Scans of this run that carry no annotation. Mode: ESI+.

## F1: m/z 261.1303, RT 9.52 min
peaks <- data.frame(moz = c(98.0595, 125.0782, 138.1468, 174.9999, 188.1314, 202.0939, 216.0707, 218.1416, 244.0610, 257.9747, 261.1319),
  y = c(145, 157, 53, 116, 83, 107, 71, 148, 160, 119, 1000))

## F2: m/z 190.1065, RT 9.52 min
peaks <- data.frame(moz = c(87.0427, 88.0713, 130.0835, 145.1065, 149.0944, 150.1010, 165.9396, 172.0904, 190.1042),
  y = c(453, 110, 752, 217, 248, 205, 157, 138, 1000))

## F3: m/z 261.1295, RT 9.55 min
peaks <- data.frame(moz = c(101.0585, 161.1273, 172.0955, 194.0089, 200.1232, 202.0994, 203.0884, 239.0095, 261.1301),
  y = c(106, 83, 88, 74, 73, 91, 79, 49, 1000))

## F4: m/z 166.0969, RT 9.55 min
peaks <- data.frame(moz = c(117.9525, 123.0962, 124.0860, 124.1041, 124.9070, 125.0752, 126.0539, 126.0784, 148.1007, 149.9816, 150.8325, 166.0999),
  y = c(95, 132, 541, 102, 37, 155, 134, 76, 95, 81, 48, 1000))

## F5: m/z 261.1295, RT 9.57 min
peaks <- data.frame(moz = c(107.0831, 148.0040, 160.1119, 170.2048, 175.0813, 178.0106, 178.0982, 181.1328, 186.0701, 186.1217, 192.8698, 193.8677, 201.1030, 204.0541, 238.0056, 261.1307),
  y = c(95, 125, 187, 136, 56, 117, 61, 117, 142, 156, 117, 103, 106, 150, 123, 1000))

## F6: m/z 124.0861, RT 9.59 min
peaks <- data.frame(moz = c(106.8919, 124.0857),
  y = c(9, 1000))

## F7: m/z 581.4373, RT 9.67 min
peaks <- data.frame(moz = c(107.9654, 115.1113, 133.0817, 155.1775, 173.1560, 216.9160, 218.9233, 231.2217, 243.0186, 248.8985, 261.1165, 277.9487, 281.0895, 288.9394, 327.1893, 376.3163, 427.3135, 497.4894, 503.5335, 505.3373, 579.3972, 581.4382),
  y = c(26, 28, 23, 27, 27, 45, 25, 26, 22, 37, 22, 27, 25, 23, 25, 21, 22, 31, 24, 22, 22, 1000))

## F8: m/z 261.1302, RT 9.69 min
peaks <- data.frame(moz = c(90.9749, 135.0012, 144.9963, 168.0719, 177.0148, 183.9907, 198.1875, 199.1065, 200.0782, 206.2038, 217.1591, 218.1357, 219.0969, 219.1292, 257.8246, 259.1414, 261.1310),
  y = c(96, 139, 94, 100, 135, 39, 94, 172, 100, 98, 120, 91, 70, 94, 124, 104, 1000))

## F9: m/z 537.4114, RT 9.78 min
peaks <- data.frame(moz = c(89.0667, 101.0706, 158.9621, 172.0930, 188.9805, 200.9538, 226.9491, 233.9230, 264.8919, 270.9736, 276.8827, 278.0881, 343.2188, 347.2857, 353.8440, 377.6906, 382.9087, 436.7761, 449.9529, 492.5404, 535.4281, 537.4118),
  y = c(54, 64, 54, 57, 75, 51, 64, 61, 69, 54, 52, 51, 57, 63, 56, 59, 68, 65, 82, 63, 52, 1000))

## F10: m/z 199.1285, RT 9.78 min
peaks <- data.frame(moz = c(130.9666, 158.9595, 161.0997, 175.9770, 183.1371, 199.1283),
  y = c(170, 161, 158, 152, 70, 1000))

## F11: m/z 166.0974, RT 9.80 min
peaks <- data.frame(moz = c(80.9476, 87.0419, 102.9561, 107.9656, 121.0713, 123.0767, 124.0890, 124.1176, 125.0851, 126.0809, 141.0832, 148.0841, 149.0825, 166.0994),
  y = c(110, 123, 172, 131, 147, 72, 308, 147, 166, 166, 16, 94, 196, 1000))

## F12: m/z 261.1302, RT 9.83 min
peaks <- data.frame(moz = c(158.0862, 161.1023, 176.9939, 183.0619, 190.1110, 194.0093, 200.1236, 202.0179, 205.0838, 221.8631, 225.1471, 227.0782, 256.1233, 261.1304),
  y = c(105, 148, 119, 95, 115, 45, 19, 101, 78, 140, 66, 97, 80, 1000))

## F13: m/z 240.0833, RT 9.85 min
peaks <- data.frame(moz = c(87.0409, 90.9755, 158.0811, 170.9657, 172.0956, 172.9966, 175.0132, 180.1417, 240.0862),
  y = c(440, 354, 354, 345, 905, 483, 267, 448, 1000))

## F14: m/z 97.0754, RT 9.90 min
peaks <- data.frame(moz = c(96.6610, 97.0753),
  y = c(627, 1000))

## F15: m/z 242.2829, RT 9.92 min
peaks <- data.frame(moz = c(106.9558, 107.9635, 142.1548, 143.9070, 154.0061, 157.9736, 184.0746, 184.2391, 186.0840, 186.1952, 197.1145, 205.0467, 213.1151, 227.2010, 233.1120, 242.2839),
  y = c(220, 232, 228, 87, 216, 116, 266, 199, 199, 71, 212, 245, 208, 270, 286, 1000))

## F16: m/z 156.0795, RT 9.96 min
peaks <- data.frame(moz = c(97.0747, 109.0714, 113.1194, 139.0479, 154.0628, 156.0799),
  y = c(113, 109, 76, 123, 96, 1000))

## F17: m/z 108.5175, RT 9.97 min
peaks <- data.frame(moz = c(88.0061, 97.0091, 97.0268, 98.0136, 98.0333, 100.0181, 106.0182, 106.0428, 107.0172),
  y = c(165, 158, 213, 1000, 168, 246, 73, 75, 160))

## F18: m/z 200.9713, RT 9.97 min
peaks <- data.frame(moz = c(84.9613, 102.9466, 114.9481, 130.9393, 131.9490, 137.9665, 138.9635, 140.9933, 145.9531, 156.9790, 157.9761, 158.9570, 160.9433, 161.9681, 161.9916, 167.9895, 177.9560, 177.9790, 178.9547, 178.9989, 181.9874, 200.9718),
  y = c(224, 187, 224, 174, 196, 178, 187, 237, 203, 259, 212, 352, 196, 221, 227, 227, 389, 215, 212, 181, 181, 1000))

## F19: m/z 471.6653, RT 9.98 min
peaks <- data.frame(moz = c(125.0494, 171.0333, 173.0527, 173.0781, 173.1540, 176.0851, 185.1360, 194.1033, 194.9295, 203.1091, 223.1250, 231.0888, 232.1326, 240.0867, 243.1675, 252.1427, 266.8660, 289.1303, 301.2257, 329.1662, 433.3759, 461.7992),
  y = c(553, 461, 858, 482, 1000, 766, 539, 497, 482, 610, 468, 638, 489, 596, 510, 468, 497, 730, 581, 645, 489, 482))

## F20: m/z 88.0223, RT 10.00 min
peaks <- data.frame(moz = c(77.9968, 79.0152, 88.0231),
  y = c(294, 1000, 838))

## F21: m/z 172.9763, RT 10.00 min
peaks <- data.frame(moz = c(83.9273, 90.9015, 100.9546, 104.9564, 113.9399, 114.9386, 118.9384, 125.9623, 130.9641, 131.9274, 131.9626, 133.9316, 143.9746, 144.9270, 145.9675, 148.9746, 149.9378, 154.9674, 155.9784, 157.9760, 167.9496, 172.9764),
  y = c(265, 137, 137, 156, 297, 140, 146, 158, 304, 167, 144, 146, 137, 140, 137, 1000, 357, 213, 158, 137, 188, 917))

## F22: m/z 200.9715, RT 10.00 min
peaks <- data.frame(moz = c(115.9767, 119.9559, 125.9602, 128.9495, 133.9927, 137.9646, 141.9581, 145.9290, 146.9624, 153.9554, 154.9621, 158.9594, 159.9472, 159.9683, 160.9659, 161.9687, 176.9711, 177.9565, 182.9642, 184.9535, 191.1098, 200.9708),
  y = c(208, 139, 203, 470, 165, 162, 143, 149, 325, 197, 143, 504, 158, 199, 145, 145, 307, 182, 169, 158, 151, 1000))

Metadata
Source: Homo sapiens
Acquired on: maXis
Study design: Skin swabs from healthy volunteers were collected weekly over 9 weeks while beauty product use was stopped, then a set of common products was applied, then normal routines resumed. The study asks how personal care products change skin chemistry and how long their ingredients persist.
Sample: method: C18 positive ESI, maXis Q-TOF; clinical group: healthy; material: skin swab, Face; time: week 0; treatment: personal products before study
Project: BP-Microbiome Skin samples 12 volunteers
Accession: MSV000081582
